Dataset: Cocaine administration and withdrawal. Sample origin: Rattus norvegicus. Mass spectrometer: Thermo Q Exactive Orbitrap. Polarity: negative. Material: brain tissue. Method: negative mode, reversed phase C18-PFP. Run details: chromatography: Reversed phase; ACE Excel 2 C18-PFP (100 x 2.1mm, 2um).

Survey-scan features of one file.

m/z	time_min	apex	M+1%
261.1	2.46	1.4e5	14
202.1	2.53	1.3e5	13
309.0	2.59	4.4e4	18
414.1	2.61	1.8e5	24
389.1	2.64	3.3e5	19
755.1	2.64	5.5e4	23
275.1	2.64	4.0e4	20
422.1	2.65	4.3e4	34
225.2	2.68	6.4e4	17
236.1	2.70	1.4e5	15
446.1	2.72	7.6e4	29
414.1	2.74	2.0e5	20
814.9	2.74	3.9e4	38
187.0	2.75	1.3e5	10
400.2	2.77	2.8e5	24
800.9	2.77	4.1e4	50
422.1	2.78	4.4e4	-
739.2	2.83	2.6e5	21
750.2	2.83	4.5e4	33
328.2	2.90	4.0e4	24
198.0	2.91	5.1e6	10
200.0	2.91	1.5e6	11
396.8	2.91	1.0e6	26
398.9	2.91	5.7e5	20
821.0	2.91	1.1e5	43
419.1	2.91	9.9e4	24
818.9	2.91	7.4e4	54
620.2	2.91	7.3e4	47
618.1	2.91	7.1e4	44
421.1	2.91	6.5e4	26
181.0	2.91	5.5e4	14
841.0	2.91	4.4e4	41
622.1	2.91	4.3e4	35
922.6	2.92	6.4e4	-
302.2	2.92	5.1e4	16
736.0	2.93	1.5e5	38
443.9	2.93	7.2e4	-
371.1	2.93	5.5e4	-
738.0	2.93	5.0e4	31
783.1	2.93	4.2e4	49
360.1	2.94	6.3e5	17
245.1	2.94	3.1e5	15
362.1	2.94	2.2e5	15
605.9	2.94	1.6e5	38
898.0	2.94	7.1e4	60
607.9	2.94	6.2e4	22
537.0	2.94	6.0e4	35
491.0	2.94	5.3e4	40
720.9	2.94	3.2e5	26
722.9	2.94	2.0e5	33
991.2	2.94	4.2e4	59
743.2	2.95	4.9e4	48
745.1	2.96	4.0e4	37
735.9	3.00	7.5e4	32
255.1	3.01	7.1e5	15
750.9	3.01	3.0e5	40
375.2	3.01	7.3e4	21
773.0	3.02	4.3e4	44
880.1	3.07	4.9e4	35
265.1	3.08	1.3e5	17
293.1	3.10	5.8e4	19
226.0	3.13	1.2e5	21
228.1	3.13	4.4e4	-
244.0	3.14	1.0e6	10
484.8	3.14	1.4e5	-
488.8	3.14	1.3e5	18
619.4	3.14	5.5e4	36
998.7	3.14	4.6e4	41
242.0	3.14	1.0e6	13
486.8	3.14	2.2e5	38
509.0	3.14	8.2e4	20
507.0	3.14	4.4e4	27
754.0	3.14	4.0e4	41
752.0	3.14	3.8e4	54
528.3	3.15	1.3e5	28
337.1	3.28	5.9e4	20
866.7	3.46	6.0e4	24
895.1	3.46	6.7e5	28
952.1	3.46	1.3e5	30
936.7	3.46	6.7e4	84
907.8	3.49	9.4e4	-
329.3	3.49	4.4e4	19
723.3	3.53	1.8e5	-
578.4	3.53	5.4e4	-
965.3	3.53	4.7e4	-
774.0	3.54	1.0e5	-
774.6	3.54	6.8e4	7
619.1	3.55	5.3e4	-
748.2	3.58	6.0e4	-
798.8	3.60	6.3e4	9
639.0	3.60	4.4e4	-
451.4	3.62	1.5e5	27
513.1	3.62	7.9e4	39
933.7	3.69	4.1e4	47
915.8	3.69	4.0e4	32
726.8	3.71	6.3e4	15
777.6	3.73	3.8e4	-
257.2	3.75	3.9e4	18
997.9	3.75	6.8e4	32
806.0	3.75	4.7e4	-
614.9	3.82	9.1e4	-
869.5	3.82	7.4e4	61
457.2	3.83	6.5e4	24
665.7	3.84	7.3e4	-
610.0	3.87	5.3e4	-
762.6	3.87	4.5e4	-
597.0	3.92	1.4e5	-
796.1	3.92	6.9e4	-
647.7	3.93	5.0e4	15
680.3	3.95	1.4e5	-
907.3	3.95	7.3e4	20
731.0	3.97	4.3e4	34
766.3	4.03	3.9e4	43
158.2	4.07	2.7e6	8
157.3	4.08	4.4e5	-
156.2	4.08	6.1e4	-
487.3	4.12	9.0e5	24
243.2	4.12	2.9e5	5
509.3	4.12	1.1e5	27
975.4	4.12	8.9e4	45
997.4	4.12	6.1e4	57
444.3	4.13	4.9e4	28
283.2	4.13	1.8e5	15
410.3	4.16	4.1e4	22
444.3	4.17	1.2e5	31
471.4	4.21	4.6e4	29
446.3	4.22	4.4e4	40
414.3	4.24	5.4e4	25
804.5	4.26	4.5e4	-
804.2	4.27	4.8e4	-
549.4	4.31	4.4e4	34
285.2	4.40	3.8e5	18
142.1	4.40	4.7e4	-
309.2	4.46	8.0e4	17
471.3	4.46	7.7e4	28
444.3	4.46	6.5e4	23
493.2	4.51	3.9e4	29
471.3	4.52	9.2e4	34
333.2	4.53	1.1e5	23
157.1	4.61	7.4e4	11
335.2	4.62	8.0e4	20
239.2	4.63	4.1e4	20
293.2	4.65	5.7e5	20
377.0	4.65	5.2e4	19
587.0	4.65	4.0e4	30
311.3	4.67	8.0e5	21
155.2	4.67	8.5e4	-
333.3	4.67	7.8e4	20
243.1	4.68	2.6e5	14
305.1	4.70	4.8e4	23
335.2	4.71	4.8e4	19
422.2	4.73	6.0e4	30
112.0	4.78	1.4e5	-
379.9	4.81	1.1e5	21
382.0	4.81	7.2e4	28
380.1	4.81	7.1e4	32
422.3	4.82	1.2e5	30
313.3	4.86	2.5e5	22
277.2	4.87	5.8e4	18
361.3	4.88	5.5e4	27
397.3	4.89	4.5e4	-
190.2	4.90	5.9e6	11
189.4	4.90	1.4e6	-
242.2	4.90	6.0e4	-
381.2	4.90	4.2e4	24
188.4	4.91	1.4e5	-
215.2	4.91	5.3e4	-
241.2	4.93	3.6e5	-
171.2	4.93	5.5e4	12
376.3	4.93	4.4e4	36
422.2	4.95	9.8e4	26
267.2	4.96	5.0e4	20
514.3	4.99	2.2e5	34
497.2	4.99	3.8e4	34
422.2	4.99	4.4e4	-
243.2	5.00	2.5e5	17
464.4	5.00	4.8e4	33
241.2	5.01	2.8e5	17
407.4	5.01	1.1e6	25
837.5	5.01	2.3e5	52
815.4	5.01	1.6e5	47
491.1	5.01	9.8e4	33
429.3	5.01	4.4e4	24
279.2	5.03	6.1e4	21
223.2	5.04	1.2e5	15
243.2	5.05	6.7e5	17
293.3	5.06	4.4e4	-
221.2	5.07	1.7e6	14
269.2	5.07	3.2e5	18
316.0	5.07	5.8e4	-
197.1	5.07	1.6e5	14
255.2	5.07	1.3e5	17
327.3	5.07	7.7e4	24
194.1	5.07	4.6e4	-
277.1	5.08	4.9e5	18
249.1	5.09	2.1e5	18
241.2	5.12	9.7e4	14
659.3	5.12	8.6e4	31
681.3	5.12	5.7e4	26
317.1	5.13	2.5e5	20
271.3	5.14	5.8e5	19
635.3	5.14	5.2e5	27
657.3	5.14	1.8e5	31
295.2	5.14	1.7e5	23
448.4	5.14	5.5e4	44
267.2	5.15	8.5e4	-
457.4	5.15	4.9e4	34
391.3	5.16	8.5e4	31
247.2	5.16	7.9e6	17
223.1	5.16	1.6e6	17
211.2	5.16	1.8e5	20
494.7	5.16	7.3e4	-
199.2	5.17	9.3e5	14
661.3	5.18	3.5e5	26
683.3	5.18	1.2e5	41
445.3	5.20	5.7e4	-
397.3	5.21	5.7e4	-
265.1	5.22	5.9e4	17
356.9	5.22	4.8e4	-
261.2	5.22	4.2e4	-
225.2	5.23	4.5e6	16
286.2	5.23	7.9e4	18
249.2	5.23	9.4e6	16
297.2	5.23	5.4e5	21
498.8	5.23	9.2e4	52
273.1	5.23	5.8e4	-
501.1	5.23	4.7e4	45
462.6	5.24	5.8e4	38
441.3	5.24	3.9e4	-
213.2	5.25	1.1e7	13
299.2	5.25	8.7e5	17
591.3	5.25	9.3e4	34
426.9	5.25	7.8e4	-
939.2	5.25	7.2e4	-
237.2	5.25	5.2e4	24
819.5	5.25	4.6e4	-
385.1	5.25	6.2e4	34
820.2	5.26	1.5e5	75
275.2	5.27	2.4e6	19
398.9	5.27	1.6e5	-
233.2	5.27	4.6e4	17
263.3	5.27	4.2e4	-
394.9	5.27	4.4e4	-
311.2	5.28	6.2e5	18
810.0	5.28	4.9e4	44
251.2	5.29	3.2e6	18
239.2	5.29	8.0e5	17
617.3	5.29	7.8e5	30
400.0	5.29	5.3e4	-
291.3	5.29	3.9e4	-
281.3	5.29	4.9e5	18
354.8	5.29	1.6e5	21
398.2	5.29	5.2e4	-
254.4	5.30	2.0e6	15
593.3	5.30	7.1e5	31
871.1	5.30	7.4e4	-
833.6	5.30	6.4e4	-
830.2	5.30	4.5e4	-
842.1	5.31	4.1e4	-
227.2	5.31	7.9e6	17
494.3	5.31	1.2e5	-
834.1	5.31	1.1e5	-
454.5	5.31	6.4e4	-
347.3	5.31	3.9e4	-
301.2	5.32	2.5e7	22
277.2	5.32	1.8e7	20
569.3	5.32	7.9e5	24
602.9	5.32	7.4e5	-
578.8	5.32	7.0e5	40
602.2	5.32	4.3e5	-
554.7	5.32	5.7e5	49
858.5	5.32	1.3e5	-
556.1	5.32	1.1e5	-
940.1	5.32	6.5e4	-
530.9	5.33	6.4e5	41
325.3	5.33	4.5e5	28
265.3	5.33	2.0e5	24
530.4	5.33	1.0e5	-
333.4	5.33	8.0e4	19
409.2	5.33	4.9e4	-
656.6	5.33	4.4e4	-
658.2	5.33	3.8e4	-
506.2	5.34	2.1e6	-
299.1	5.34	2.0e5	-
365.7	5.34	1.6e5	-
324.3	5.34	1.6e5	-
298.4	5.34	1.3e5	-
293.3	5.34	1.0e5	-
350.9	5.34	6.8e4	-
510.3	5.34	6.4e4	-
253.2	5.34	8.0e7	16
506.9	5.34	9.9e6	36
505.4	5.34	2.9e5	-
299.0	5.34	1.1e5	-
831.7	5.34	6.3e4	-
828.1	5.34	3.8e4	-
619.4	5.35	1.4e6	41
496.1	5.35	1.4e5	-
520.3	5.35	1.2e5	-
859.6	5.35	6.0e4	-
493.9	5.35	5.9e4	-
613.2	5.35	4.3e4	-
241.3	5.36	3.7e6	16
595.3	5.36	2.3e6	26
854.2	5.36	4.5e4	-
700.1	5.36	4.2e4	-
617.3	5.36	3.9e4	-
269.4	5.36	4.8e4	17
660.6	5.36	4.2e4	-
908.0	5.37	1.3e5	-
315.3	5.37	5.7e4	-
878.0	5.37	4.0e4	-
327.2	5.37	2.9e6	26
857.5	5.37	3.4e5	-
532.7	5.37	1.1e5	-
521.4	5.37	8.0e4	-
717.6	5.37	5.4e4	-
645.8	5.37	5.2e4	38
865.2	5.37	4.9e4	-
629.4	5.37	4.8e4	-
312.1	5.37	4.7e4	-
387.0	5.37	4.6e4	-
759.7	5.37	4.4e4	-
873.7	5.37	4.0e4	-
655.3	5.37	3.9e4	-
303.2	5.38	2.3e7	22
558.9	5.38	4.5e6	-
582.9	5.38	3.1e6	-
558.2	5.38	1.2e6	-
606.8	5.38	1.1e6	-
481.3	5.38	7.3e5	32
584.9	5.38	1.4e5	-
636.3	5.38	4.9e4	-
279.3	5.39	5.4e7	19
339.2	5.39	3.8e5	24
291.3	5.39	1.1e5	20
638.4	5.39	5.6e4	65
561.8	5.39	5.0e4	-
612.2	5.39	4.9e4	-
687.7	5.39	4.3e4	-
714.0	5.39	3.9e4	-
621.4	5.40	1.1e5	-
909.2	5.40	6.4e4	-
718.5	5.40	5.3e4	-
267.3	5.40	6.0e6	17
546.8	5.40	3.8e5	-
608.5	5.40	2.2e5	-
571.4	5.40	1.0e5	31
546.0	5.40	5.0e4	-
870.0	5.40	4.1e4	60
329.3	5.41	1.4e7	23
609.0	5.41	2.5e5	45
608.1	5.41	6.7e4	-
535.3	5.41	4.3e4	47
413.0	5.41	4.0e4	-
658.7	5.41	1.6e5	-
908.1	5.41	1.5e5	-
660.8	5.41	1.3e5	-
381.3	5.41	4.3e4	-
483.3	5.41	4.2e4	43
522.2	5.42	6.7e5	40
221.2	5.42	1.4e5	12
286.4	5.42	9.8e4	-
907.4	5.42	7.9e4	-
635.0	5.42	7.2e4	-
896.2	5.42	5.4e4	-
287.5	5.42	4.5e4	-
317.3	5.42	4.4e4	-
544.4	5.43	6.4e4	41
423.1	5.43	4.6e4	-
585.1	5.43	4.5e4	-
255.3	5.43	7.3e7	17
511.0	5.43	1.0e7	30
305.3	5.43	9.3e6	22
510.2	5.43	2.4e6	-
597.4	5.43	3.6e5	20
559.7	5.43	3.2e5	-
367.8	5.43	8.4e4	-
587.2	5.43	7.3e4	-
602.3	5.43	5.1e4	-
560.7	5.44	4.4e5	-
606.6	5.44	9.7e4	-
897.1	5.44	5.0e4	-
473.3	5.45	1.7e6	35
293.3	5.45	2.3e5	-
351.3	5.45	2.1e5	34
403.3	5.45	4.5e4	-
716.5	5.45	3.9e4	-
536.9	5.45	8.7e5	-
878.6	5.45	4.7e4	-
561.9	5.46	1.2e6	-
267.4	5.46	3.3e5	-
538.7	5.46	5.9e4	-
683.9	5.46	4.5e4	-
599.4	5.46	4.3e4	-
548.6	5.46	3.8e4	-
281.3	5.47	1.0e8	19
562.9	5.47	2.0e7	35
585.5	5.47	2.5e5	-
614.3	5.47	1.6e5	17
